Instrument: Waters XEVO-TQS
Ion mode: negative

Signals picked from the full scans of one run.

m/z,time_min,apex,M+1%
114.656,12.38,1.6e6,-
367.147,12.38,1.5e6,-
158.832,12.38,1.5e6,-
217.923,12.38,1.4e6,-
217.987,12.38,1.4e6,-
168.627,12.38,1.3e6,-
116.961,12.38,1.2e6,-
170.996,12.38,1.2e6,-
160.816,12.38,1.1e6,-
135.975,12.43,1.5e6,-
479.619,12.43,1.3e6,-
266.641,12.47,1.7e6,-
451.774,12.47,1.6e6,-
169.203,12.47,1.6e6,-
136.104,12.47,1.5e6,-
284.566,12.47,9.5e5,-
218.051,12.52,1.7e6,-
156.847,12.52,1.7e6,-
172.596,12.52,1.7e6,-
298.842,12.52,1.5e6,-
158.960,12.52,1.3e6,-
118.753,12.52,1.1e6,-
299.098,12.52,1.1e6,-
93.336,12.52,1.0e6,-
138.088,12.52,9.8e5,-
95.192,12.56,1.4e6,-
137.256,12.56,1.3e6,-
159.024,12.56,1.1e6,-
266.513,12.56,9.4e5,-
180.791,12.60,1.5e6,-
171.828,12.60,1.4e6,-
123.811,12.60,1.3e6,-
324.897,12.60,1.3e6,-
92.631,12.60,1.1e6,-
324.961,12.60,1.1e6,-
146.795,12.65,1.6e6,-
135.847,12.65,1.6e6,-
116.897,12.65,1.5e6,-
159.152,12.65,1.3e6,-
136.808,12.65,1.1e6,-
422.328,12.65,1.1e6,-
173.172,12.69,1.6e6,-
114.592,12.69,1.2e6,-
479.555,12.69,1.1e6,-
267.154,12.74,1.6e6,-
137.128,12.74,1.6e6,-
241.226,12.74,1.4e6,-
227.078,12.74,1.3e6,-
174.645,12.78,1.6e6,-
632.028,12.78,1.3e6,-
252.877,12.78,9.8e5,-
499.271,12.78,9.0e5,-
174.965,12.82,1.6e6,-
152.365,12.82,1.6e6,-
134.887,12.82,1.4e6,-
156.847,12.82,1.3e6,-
632.604,12.82,9.7e5,-
265.297,12.87,1.6e6,-
576.084,12.87,1.5e6,-
175.029,12.87,1.5e6,-
89.110,12.87,1.1e6,-
138.024,12.87,1.0e6,-
171.252,12.87,9.6e5,-
160.944,12.87,8.7e5,-
366.891,12.91,1.4e6,-
196.988,12.91,1.3e6,-
136.168,12.96,1.3e6,-
156.975,12.96,1.1e6,-
269.330,12.96,9.4e5,-
267.025,13.00,1.6e6,-
339.045,13.00,1.5e6,-
265.361,13.00,1.4e6,-
158.896,13.04,1.6e6,-
174.773,13.04,1.6e6,-
227.270,13.04,1.5e6,-
157.039,13.04,1.5e6,-
218.179,13.04,1.3e6,-
151.597,13.04,1.1e6,-
227.142,13.04,8.3e5,-
226.886,13.09,1.5e6,-
498.311,13.13,1.7e6,-
292.825,13.13,1.4e6,-
115.168,13.13,1.1e6,-
299.162,13.13,8.8e5,-
241.162,13.17,1.3e6,-
422.456,13.17,1.1e6,-
421.944,13.17,1.1e6,-
227.334,13.17,1.1e6,-
690.787,13.17,8.1e5,-
88.982,13.22,1.5e6,-
170.612,13.22,1.3e6,-
164.850,13.22,1.2e6,-
156.719,13.22,1.0e6,-
158.768,13.26,1.0e6,-
269.010,13.31,1.6e6,-
135.783,13.31,1.4e6,-
217.795,13.31,1.4e6,-
252.941,13.31,1.3e6,-
119.073,13.35,1.4e6,-
114.592,13.35,1.3e6,-
366.891,13.35,9.9e5,-
267.218,13.39,1.7e6,-
136.040,13.39,1.3e6,-
298.650,13.39,8.6e5,-
118.881,13.44,1.6e6,-
227.014,13.44,1.3e6,-
169.203,13.48,1.2e6,-
170.740,13.53,1.6e6,-
269.266,13.53,1.5e6,-
116.897,13.53,1.4e6,-
268.626,13.53,1.4e6,-
136.680,13.53,1.4e6,-
452.350,13.53,1.1e6,-
171.828,13.57,1.4e6,-
632.412,13.57,1.3e6,-
88.854,13.57,1.2e6,-
136.808,13.61,1.6e6,-
422.008,13.61,1.3e6,-
280.981,13.61,1.2e6,-
268.882,13.61,9.1e5,-
292.953,13.66,1.3e6,-
135.975,13.70,1.6e6,-
269.074,13.70,1.5e6,-
152.301,13.70,1.2e6,-
125.924,13.70,8.9e5,-
325.089,13.75,1.6e6,-
134.823,13.75,1.4e6,-
175.029,13.75,1.2e6,-
171.700,13.79,1.7e6,-
172.020,13.79,1.6e6,-
172.340,13.79,1.5e6,-
156.975,13.79,1.4e6,-
173.172,13.79,1.4e6,-
632.156,13.79,1.3e6,-
180.983,13.79,1.2e6,-
266.769,13.83,1.5e6,-
116.769,13.83,1.3e6,-
92.567,13.83,1.0e6,-
119.201,13.88,1.6e6,-
114.720,13.88,1.5e6,-
168.691,13.88,1.4e6,-
499.207,13.88,1.4e6,-
218.051,13.92,1.3e6,-
174.901,13.97,1.7e6,-
120.738,13.97,1.4e6,-
116.961,13.97,1.2e6,-
576.212,13.97,1.1e6,-
226.886,14.01,1.3e6,-
324.897,14.01,1.3e6,-
299.162,14.01,1.2e6,-
197.052,14.01,1.0e6,-
201.022,14.05,1.3e6,-
451.774,14.05,1.2e6,-
281.173,14.05,9.1e5,-
479.555,14.10,1.6e6,-
576.084,14.10,1.6e6,-
136.872,14.10,1.4e6,-
269.202,14.10,1.4e6,-
576.340,14.10,1.4e6,-
89.110,14.10,1.3e6,-
227.270,14.19,1.5e6,-
576.148,14.19,1.5e6,-
174.709,14.19,1.4e6,-
233.096,14.19,1.3e6,-
284.630,14.19,8.9e5,-
254.542,14.23,1.5e6,-
88.918,14.23,1.4e6,-
201.278,14.23,1.3e6,-
171.444,14.23,1.2e6,-
123.875,14.23,9.0e5,-
200.765,14.27,1.6e6,-
171.636,14.27,1.5e6,-
136.040,14.27,1.2e6,-
185.144,14.27,1.2e6,-
89.238,14.32,1.7e6,-
114.592,14.32,1.3e6,-
138.088,14.32,9.0e5,-
146.539,14.36,1.6e6,-
266.577,14.36,1.4e6,-
293.017,14.40,1.2e6,-
264.593,14.40,1.0e6,-
200.958,14.40,9.4e5,-
499.143,14.45,1.4e6,-
121.122,14.45,1.2e6,-
116.961,14.45,1.1e6,-
136.744,14.49,1.5e6,-
117.153,14.49,1.3e6,-
88.598,14.49,1.3e6,-
253.069,14.49,9.8e5,-
232.967,14.54,1.5e6,-
241.162,14.54,1.4e6,-
498.247,14.54,1.3e6,-
366.827,14.58,1.6e6,-
576.020,14.58,8.1e5,-
366.891,14.62,8.5e5,-
281.237,14.67,1.6e6,-
124.067,14.71,1.5e6,-
165.298,14.71,1.2e6,-
201.150,14.71,1.1e6,-
180.535,14.71,1.1e6,-
366.763,14.76,1.1e6,-
